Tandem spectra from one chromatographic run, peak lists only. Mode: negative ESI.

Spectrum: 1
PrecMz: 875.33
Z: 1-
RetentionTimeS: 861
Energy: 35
peaks:
  - {MZ: 668.14, h: 115}
  - {MZ: 710.03, h: 243}
  - {MZ: 727.81, h: 1000}
  - {MZ: 828.72, h: 859}

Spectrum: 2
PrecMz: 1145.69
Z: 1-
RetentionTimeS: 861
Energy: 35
peaks:
  - {MZ: 652.01, h: 74}
  - {MZ: 679.28, h: 75}
  - {MZ: 763.12, h: 103}
  - {MZ: 793.88, h: 64}
  - {MZ: 807.61, h: 80}
  - {MZ: 844.02, h: 108}
  - {MZ: 881.94, h: 77}
  - {MZ: 892.12, h: 103}
  - {MZ: 935.81, h: 84}
  - {MZ: 961.52, h: 138}
  - {MZ: 984.52, h: 107}
  - {MZ: 1041.27, h: 1000}
  - {MZ: 1081.41, h: 362}
  - {MZ: 1097.52, h: 140}
  - {MZ: 1098.97, h: 441}
  - {MZ: 1101.11, h: 200}
  - {MZ: 1124.64, h: 156}
  - {MZ: 1125.85, h: 201}

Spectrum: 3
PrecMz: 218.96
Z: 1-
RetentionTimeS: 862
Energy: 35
peaks:
  - {MZ: 160.90, h: 1000}
  - {MZ: 161.98, h: 61}

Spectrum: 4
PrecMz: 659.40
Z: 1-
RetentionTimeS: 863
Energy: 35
peaks:
  - {MZ: 599.32, h: 1000}
  - {MZ: 600.43, h: 385}

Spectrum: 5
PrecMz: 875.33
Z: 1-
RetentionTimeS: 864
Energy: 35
peaks:
  - {MZ: 668.19, h: 107}
  - {MZ: 709.98, h: 219}
  - {MZ: 727.86, h: 1000}
  - {MZ: 828.00, h: 83}
  - {MZ: 828.78, h: 825}

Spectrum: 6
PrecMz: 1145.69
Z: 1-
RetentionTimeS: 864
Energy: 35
peaks:
  - {MZ: 525.95, h: 44}
  - {MZ: 662.40, h: 47}
  - {MZ: 884.12, h: 110}
  - {MZ: 924.97, h: 86}
  - {MZ: 942.92, h: 79}
  - {MZ: 988.14, h: 134}
  - {MZ: 1002.92, h: 101}
  - {MZ: 1041.10, h: 1000}
  - {MZ: 1041.78, h: 49}
  - {MZ: 1043.09, h: 100}
  - {MZ: 1046.71, h: 68}
  - {MZ: 1076.95, h: 50}
  - {MZ: 1081.52, h: 131}
  - {MZ: 1097.93, h: 80}
  - {MZ: 1099.09, h: 333}
  - {MZ: 1101.09, h: 49}
  - {MZ: 1120.62, h: 69}

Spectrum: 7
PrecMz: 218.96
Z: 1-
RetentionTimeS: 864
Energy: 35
peaks:
  - {MZ: 160.86, h: 1000}
  - {MZ: 161.90, h: 65}

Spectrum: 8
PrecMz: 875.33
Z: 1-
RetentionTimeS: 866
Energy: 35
peaks:
  - {MZ: 668.17, h: 108}
  - {MZ: 709.96, h: 208}
  - {MZ: 727.78, h: 1000}
  - {MZ: 828.64, h: 914}

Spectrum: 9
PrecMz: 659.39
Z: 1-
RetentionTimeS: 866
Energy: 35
peaks:
  - {MZ: 599.35, h: 1000}
  - {MZ: 600.34, h: 333}

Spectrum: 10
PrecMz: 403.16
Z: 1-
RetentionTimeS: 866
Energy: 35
peaks:
  - {MZ: 143.03, h: 139}
  - {MZ: 149.02, h: 162}
  - {MZ: 160.91, h: 774}
  - {MZ: 162.01, h: 64}
  - {MZ: 179.05, h: 1000}
  - {MZ: 180.02, h: 135}
  - {MZ: 221.89, h: 41}
  - {MZ: 222.94, h: 95}
  - {MZ: 241.02, h: 55}
  - {MZ: 356.67, h: 47}
  - {MZ: 385.13, h: 296}
  - {MZ: 386.13, h: 50}

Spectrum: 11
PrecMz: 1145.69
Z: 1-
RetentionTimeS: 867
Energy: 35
peaks:
  - {MZ: 710.78, h: 53}
  - {MZ: 742.23, h: 49}
  - {MZ: 781.15, h: 64}
  - {MZ: 841.13, h: 115}
  - {MZ: 894.13, h: 53}
  - {MZ: 943.29, h: 344}
  - {MZ: 944.05, h: 149}
  - {MZ: 983.67, h: 119}
  - {MZ: 1003.08, h: 109}
  - {MZ: 1040.59, h: 51}
  - {MZ: 1041.20, h: 1000}
  - {MZ: 1042.01, h: 58}
  - {MZ: 1081.47, h: 41}
  - {MZ: 1098.38, h: 235}
  - {MZ: 1099.18, h: 85}
  - {MZ: 1107.52, h: 49}
  - {MZ: 1109.68, h: 42}
  - {MZ: 1114.14, h: 48}

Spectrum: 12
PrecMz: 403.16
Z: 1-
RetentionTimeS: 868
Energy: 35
peaks:
  - {MZ: 142.99, h: 48}
  - {MZ: 149.13, h: 144}
  - {MZ: 161.05, h: 601}
  - {MZ: 179.05, h: 1000}
  - {MZ: 180.13, h: 80}
  - {MZ: 221.97, h: 43}
  - {MZ: 222.98, h: 86}
  - {MZ: 241.12, h: 44}
  - {MZ: 334.91, h: 41}
  - {MZ: 356.90, h: 43}
  - {MZ: 385.09, h: 339}
  - {MZ: 385.95, h: 77}

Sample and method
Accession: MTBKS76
